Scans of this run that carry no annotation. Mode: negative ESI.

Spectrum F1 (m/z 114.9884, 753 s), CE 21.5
- 99.924 (100)
- 68.994 (72)
- 71.021 (16)
- 71.025 (15)
- 97.930 (13)
- 114.988 (9)

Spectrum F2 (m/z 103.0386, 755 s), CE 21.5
- 57.033 (100)
- 100.925 (41)
- 59.038 (17)

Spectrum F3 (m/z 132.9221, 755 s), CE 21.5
- 115.919 (100)
- 132.922 (19)
- 100.932 (6)
- 116.920 (4)
- 116.927 (1)

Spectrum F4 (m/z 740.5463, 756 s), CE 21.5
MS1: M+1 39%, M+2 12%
- 740.547 (100)
- 288.293 (50)
- 241.217 (20)
- 152.995 (5)
- 377.210 (5)
- 469.259 (3)
- 451.246 (2)
- 498.323 (1)
- 560.505 (1)
- 280.236 (1)
- 171.005 (1)
- 287.287 (1)
- 219.243 (1)
- 241.242 (1)
- 279.233 (1)

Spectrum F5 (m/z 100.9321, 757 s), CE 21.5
- 100.932 (100)
- 54.993 (2)
- 60.897 (1)

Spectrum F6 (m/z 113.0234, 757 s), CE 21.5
- 68.994 (100)

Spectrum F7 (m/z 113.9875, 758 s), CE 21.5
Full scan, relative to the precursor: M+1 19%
- 68.994 (100)
- 69.998 (100)
- 113.987 (19)
- 70.878 (15)
- 97.930 (8)
- 59.049 (4)

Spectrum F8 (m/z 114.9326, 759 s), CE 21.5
- 114.933 (100)
- 99.924 (62)
- 68.994 (60)
- 97.930 (8)
- 52.037 (4)

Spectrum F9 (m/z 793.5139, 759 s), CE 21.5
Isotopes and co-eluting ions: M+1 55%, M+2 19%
- 793.515 (100)
- 601.889 (3)
- 231.085 (2)
- 305.080 (2)
- 103.104 (2)

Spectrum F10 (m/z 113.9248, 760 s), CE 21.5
- 68.994 (100)
- 69.998 (95)
- 113.925 (80)
- 97.930 (9)
- 57.033 (3)

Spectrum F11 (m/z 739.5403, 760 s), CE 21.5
- 739.539 (100)
- 287.286 (54)
- 279.233 (21)
- 241.217 (21)
- 280.236 (14)
- 70.993 (12)
- 288.292 (12)
- 70.988 (5)
- 377.210 (4)
- 152.995 (4)
- 469.253 (3)
- 477.284 (3)
- 139.877 (3)
- 217.821 (3)

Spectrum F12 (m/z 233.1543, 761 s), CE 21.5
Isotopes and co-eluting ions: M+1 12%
- 233.154 (100)
- 71.172 (7)
- 83.049 (3)
- 188.941 (3)
- 228.495 (2)
- 197.355 (2)
- 52.228 (2)
- 76.728 (1)

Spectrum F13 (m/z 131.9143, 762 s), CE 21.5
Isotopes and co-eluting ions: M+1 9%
- 115.919 (100)
- 70.039 (14)
- 99.924 (13)
- 70.043 (9)
- 100.932 (5)

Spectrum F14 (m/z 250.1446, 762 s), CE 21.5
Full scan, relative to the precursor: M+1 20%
- 250.145 (100)
- 134.986 (5)
- 209.033 (5)
- 100.884 (5)
- 64.996 (5)
- 56.044 (4)

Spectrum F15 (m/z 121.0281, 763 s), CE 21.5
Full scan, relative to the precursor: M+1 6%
- 121.028 (100)
- 71.162 (18)
- 82.152 (4)
- 65.195 (4)
- 109.293 (4)
- 105.737 (4)
- 73.697 (3)
- 77.346 (3)
- 58.326 (3)

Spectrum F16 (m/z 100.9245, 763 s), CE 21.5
- 100.924 (100)
- 70.803 (15)

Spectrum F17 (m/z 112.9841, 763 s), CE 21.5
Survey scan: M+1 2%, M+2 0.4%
- 68.994 (100)
- 112.984 (10)
- 70.407 (2)
- 59.049 (1)

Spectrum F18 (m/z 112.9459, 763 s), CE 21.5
- 68.994 (100)
- 59.049 (1)

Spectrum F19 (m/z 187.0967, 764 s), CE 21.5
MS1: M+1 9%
- 187.097 (100)
- 125.096 (48)
- 159.893 (22)
- 158.892 (14)
- 143.898 (12)
- 142.897 (10)
- 79.878 (5)
- 99.924 (5)
- 69.879 (4)
- 84.066 (4)
- 142.942 (4)

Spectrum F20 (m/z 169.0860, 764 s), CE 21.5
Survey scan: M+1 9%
- 125.096 (100)
- 169.086 (35)
- 71.048 (12)

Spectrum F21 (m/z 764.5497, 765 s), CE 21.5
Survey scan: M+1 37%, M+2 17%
- 704.523 (100)
- 241.217 (71)
- 277.217 (34)
- 255.232 (24)
- 307.264 (11)
- 279.232 (8)
- 504.309 (3)
- 554.800 (3)
- 290.938 (3)
- 384.749 (3)
- 226.055 (2)
- 121.093 (2)

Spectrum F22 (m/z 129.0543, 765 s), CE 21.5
- 71.022 (100)
- 71.026 (51)
- 129.055 (32)
- 98.963 (27)

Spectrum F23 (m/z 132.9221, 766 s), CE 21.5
- 115.919 (100)
- 132.922 (22)
- 100.932 (6)
- 116.920 (4)
- 81.921 (1)
- 120.964 (1)
- 120.155 (1)

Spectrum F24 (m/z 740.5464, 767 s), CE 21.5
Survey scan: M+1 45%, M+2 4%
- 740.546 (100)
- 288.293 (47)
- 241.217 (20)
- 377.211 (5)
- 152.994 (4)
- 469.255 (4)
- 219.193 (3)
- 451.248 (2)
- 498.323 (2)
- 277.215 (2)
- 335.134 (2)
- 449.684 (2)
- 594.684 (2)
- 104.026 (1)
- 112.881 (1)

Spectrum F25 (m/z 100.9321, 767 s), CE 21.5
- 100.932 (100)
- 66.090 (3)

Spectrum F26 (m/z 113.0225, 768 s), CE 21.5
- 68.994 (100)

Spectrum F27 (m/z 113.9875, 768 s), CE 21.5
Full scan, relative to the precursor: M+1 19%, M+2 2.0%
- 68.994 (100)
- 69.998 (99)
- 70.878 (33)
- 113.987 (23)
- 55.939 (5)

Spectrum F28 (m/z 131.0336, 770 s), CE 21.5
- 87.044 (100)
- 113.925 (87)
- 131.034 (82)
- 85.064 (68)
- 99.924 (41)

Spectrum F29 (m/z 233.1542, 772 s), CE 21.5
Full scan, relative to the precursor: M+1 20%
- 233.154 (100)
- 71.059 (10)
- 83.049 (3)
- 162.133 (2)
- 137.968 (2)
- 206.252 (2)
- 186.919 (2)
- 76.004 (1)

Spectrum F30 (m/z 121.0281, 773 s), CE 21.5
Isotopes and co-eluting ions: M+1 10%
- 121.028 (100)
- 70.752 (31)
- 107.453 (5)
- 67.650 (5)
- 73.445 (5)
- 118.911 (5)

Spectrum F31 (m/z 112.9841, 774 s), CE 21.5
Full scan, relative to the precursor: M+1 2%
- 68.994 (100)
- 112.984 (10)
- 59.049 (1)

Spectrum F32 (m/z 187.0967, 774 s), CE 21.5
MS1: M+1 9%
- 187.097 (100)
- 125.096 (52)
- 159.893 (11)
- 158.892 (10)
- 142.897 (7)
- 143.898 (6)
- 126.099 (5)
- 125.877 (5)
- 56.010 (4)

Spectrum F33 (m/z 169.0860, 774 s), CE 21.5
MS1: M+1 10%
- 125.096 (100)
- 169.086 (31)
- 71.172 (25)
- 71.167 (18)
- 71.048 (12)
- 155.488 (9)
- 70.584 (7)
- 61.859 (7)
- 75.823 (7)
- 75.792 (7)
- 100.224 (6)

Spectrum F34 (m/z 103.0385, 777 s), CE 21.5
- 57.033 (100)
- 59.049 (16)
- 103.038 (15)

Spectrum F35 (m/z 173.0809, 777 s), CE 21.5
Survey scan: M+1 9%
- 173.081 (100)
- 111.080 (46)
- 53.004 (7)

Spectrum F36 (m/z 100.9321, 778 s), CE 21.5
- 100.932 (100)
- 100.925 (38)
- 99.924 (25)
- 101.023 (7)
- 100.902 (5)

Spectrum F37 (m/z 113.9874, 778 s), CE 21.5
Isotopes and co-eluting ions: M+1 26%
- 68.994 (100)
- 69.998 (64)
- 70.878 (34)
- 97.930 (12)
- 113.987 (10)

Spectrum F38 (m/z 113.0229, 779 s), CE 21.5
- 68.994 (100)
- 59.049 (2)

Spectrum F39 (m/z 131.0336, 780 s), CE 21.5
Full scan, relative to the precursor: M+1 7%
- 87.044 (100)
- 113.925 (88)
- 85.064 (67)
- 131.034 (39)

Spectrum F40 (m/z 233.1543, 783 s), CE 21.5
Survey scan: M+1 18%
- 233.154 (100)
- 71.061 (6)
- 71.057 (4)
- 86.685 (2)
- 51.444 (2)
- 115.550 (2)
- 90.212 (2)
- 164.634 (2)

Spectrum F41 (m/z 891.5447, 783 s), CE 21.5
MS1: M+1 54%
- 112.984 (100)
- 68.994 (16)
- 313.936 (2)
- 495.408 (2)
- 525.698 (2)

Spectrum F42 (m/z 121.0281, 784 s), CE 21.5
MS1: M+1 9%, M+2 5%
- 121.028 (100)
- 71.170 (25)
- 87.338 (5)
- 74.687 (5)
- 70.201 (4)
- 51.628 (4)

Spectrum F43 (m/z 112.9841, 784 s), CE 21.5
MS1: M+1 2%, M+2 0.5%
- 68.994 (100)
- 112.984 (10)

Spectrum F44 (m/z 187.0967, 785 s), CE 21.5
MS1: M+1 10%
- 187.097 (100)
- 125.096 (39)
- 159.893 (12)
- 143.898 (7)
- 98.944 (5)
- 158.892 (4)
- 94.007 (4)

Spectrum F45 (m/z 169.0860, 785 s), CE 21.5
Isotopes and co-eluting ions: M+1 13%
- 125.096 (100)
- 169.086 (27)
- 50.002 (7)
- 62.932 (7)

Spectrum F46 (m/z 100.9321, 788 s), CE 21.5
- 100.932 (100)
- 69.887 (3)

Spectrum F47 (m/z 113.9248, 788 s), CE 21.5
- 68.994 (100)
- 69.998 (87)
- 113.925 (34)
- 90.032 (4)

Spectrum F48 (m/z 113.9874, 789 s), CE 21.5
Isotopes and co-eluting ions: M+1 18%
- 68.994 (100)
- 69.998 (85)
- 70.879 (29)
- 113.988 (20)
- 64.029 (5)
- 89.041 (4)

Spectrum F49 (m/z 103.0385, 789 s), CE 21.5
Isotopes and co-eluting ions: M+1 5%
- 57.033 (100)
- 103.039 (32)
- 50.002 (16)
- 69.025 (14)

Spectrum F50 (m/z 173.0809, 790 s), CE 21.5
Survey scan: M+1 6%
- 173.081 (100)
- 111.080 (49)
- 59.012 (12)
- 57.967 (8)
- 59.085 (7)

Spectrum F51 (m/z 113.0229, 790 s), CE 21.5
- 68.994 (100)
- 59.049 (1)

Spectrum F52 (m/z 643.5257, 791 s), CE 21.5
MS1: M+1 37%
- 112.984 (100)
- 68.994 (13)

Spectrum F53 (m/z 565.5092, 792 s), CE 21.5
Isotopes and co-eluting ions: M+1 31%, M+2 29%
- 69.059 (100)
- 69.063 (61)
- 537.566 (7)
- 283.099 (7)
- 464.323 (7)

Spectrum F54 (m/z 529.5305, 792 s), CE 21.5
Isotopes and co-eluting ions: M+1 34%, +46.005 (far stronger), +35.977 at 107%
- 529.533 (100)
- 266.249 (12)
- 499.522 (7)
- 270.282 (6)
- 244.266 (4)
- 241.217 (3)
- 240.234 (3)
- 282.244 (2)
- 497.507 (2)
- 481.511 (1)
- 270.309 (1)
- 223.206 (1)
- 112.914 (1)
- 273.293 (1)
- 247.042 (1)
- 297.947 (1)

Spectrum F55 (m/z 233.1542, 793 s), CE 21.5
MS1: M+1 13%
- 233.154 (100)
- 83.049 (3)
- 126.009 (2)
- 118.148 (2)
- 106.068 (1)
- 129.860 (1)
- 58.892 (1)

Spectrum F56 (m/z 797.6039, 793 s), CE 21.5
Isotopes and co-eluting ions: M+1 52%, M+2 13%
- 737.582 (100)
- 288.292 (74)
- 241.218 (20)
- 81.955 (5)
- 288.260 (5)
- 466.293 (5)
- 447.736 (3)
- 106.048 (2)
- 64.016 (2)

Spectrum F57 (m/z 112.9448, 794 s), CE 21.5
- 68.994 (100)

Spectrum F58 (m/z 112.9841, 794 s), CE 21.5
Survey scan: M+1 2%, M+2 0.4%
- 68.994 (100)
- 112.984 (11)

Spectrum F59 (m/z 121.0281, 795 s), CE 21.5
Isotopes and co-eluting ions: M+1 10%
- 121.028 (100)
- 71.172 (14)
- 71.167 (6)
- 117.115 (5)
- 70.777 (4)
- 100.500 (4)
- 81.365 (4)
- 65.150 (4)
- 70.968 (4)
- 53.785 (4)
- 50.819 (3)

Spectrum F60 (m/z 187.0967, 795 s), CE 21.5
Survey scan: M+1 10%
- 187.097 (100)
- 125.096 (48)
- 159.892 (12)
- 142.897 (7)
- 158.892 (7)
- 143.898 (6)

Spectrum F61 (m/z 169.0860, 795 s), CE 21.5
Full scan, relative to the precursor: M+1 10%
- 125.096 (100)
- 169.086 (35)
- 71.049 (10)
- 112.943 (6)

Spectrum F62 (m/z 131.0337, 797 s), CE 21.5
- 87.043 (100)
- 113.925 (79)
- 131.033 (34)
- 99.924 (30)
- 100.855 (23)
- 100.123 (21)
- 81.049 (19)

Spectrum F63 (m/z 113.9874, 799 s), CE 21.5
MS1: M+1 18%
- 68.994 (100)
- 69.998 (92)
- 70.883 (19)
- 113.987 (15)
- 57.033 (5)
- 97.929 (4)
- 103.124 (3)

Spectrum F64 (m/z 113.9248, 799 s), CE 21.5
- 68.994 (100)
- 69.998 (96)
- 113.925 (52)
- 97.929 (4)

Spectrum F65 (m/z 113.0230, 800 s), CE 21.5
- 68.994 (100)
- 59.049 (1)

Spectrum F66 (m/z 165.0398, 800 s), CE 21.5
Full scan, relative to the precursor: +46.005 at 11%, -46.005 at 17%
- 149.008 (100)
- 165.041 (69)
- 121.029 (27)
- 117.854 (11)
- 110.076 (11)

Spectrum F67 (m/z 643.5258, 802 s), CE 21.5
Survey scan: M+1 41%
- 112.984 (100)
- 68.994 (11)
- 60.000 (4)
- 582.466 (4)

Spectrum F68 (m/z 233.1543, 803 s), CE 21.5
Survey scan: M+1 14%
- 233.154 (100)
- 75.047 (2)
- 50.021 (2)
- 166.094 (1)

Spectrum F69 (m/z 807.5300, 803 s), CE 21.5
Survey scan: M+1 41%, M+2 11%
- 807.529 (100)
- 641.829 (2)
- 349.417 (2)
- 671.342 (2)
- 402.053 (2)
- 262.144 (2)

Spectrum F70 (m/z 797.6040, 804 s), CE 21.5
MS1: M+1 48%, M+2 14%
- 737.583 (100)
- 288.292 (69)
- 241.217 (22)
- 81.956 (6)
- 466.295 (5)
- 71.058 (4)
- 737.446 (2)
- 513.371 (1)
- 168.042 (1)
- 747.587 (1)
- 495.354 (1)

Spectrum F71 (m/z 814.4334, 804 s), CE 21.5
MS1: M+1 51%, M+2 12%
- 814.433 (100)
- 754.385 (21)
- 796.420 (9)
- 391.225 (7)
- 279.232 (6)
- 712.497 (5)
- 141.959 (5)
- 495.283 (5)
- 758.163 (5)
- 361.061 (4)
- 624.766 (4)
- 800.813 (4)

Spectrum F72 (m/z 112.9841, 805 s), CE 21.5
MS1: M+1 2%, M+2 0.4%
- 68.994 (100)
- 112.984 (10)
- 59.049 (1)
- 70.901 (1)

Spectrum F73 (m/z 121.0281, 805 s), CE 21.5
- 121.028 (100)
- 71.169 (20)
- 83.277 (4)
- 50.775 (4)

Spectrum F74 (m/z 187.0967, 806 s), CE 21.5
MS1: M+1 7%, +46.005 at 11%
- 187.097 (100)
- 125.096 (44)
- 158.892 (17)
- 159.893 (15)
- 143.898 (14)
- 142.897 (9)
- 94.005 (4)
- 68.073 (4)
- 125.037 (4)
- 136.843 (4)

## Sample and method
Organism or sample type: Solanum lycopersicum
Acquired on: Thermo Q Exactive Plus Orbitrap
Material: roots
Strain: Moneymaker
Treatment: control (no waterlogging)
Method: C30 reversed phase, negative mode
Extract: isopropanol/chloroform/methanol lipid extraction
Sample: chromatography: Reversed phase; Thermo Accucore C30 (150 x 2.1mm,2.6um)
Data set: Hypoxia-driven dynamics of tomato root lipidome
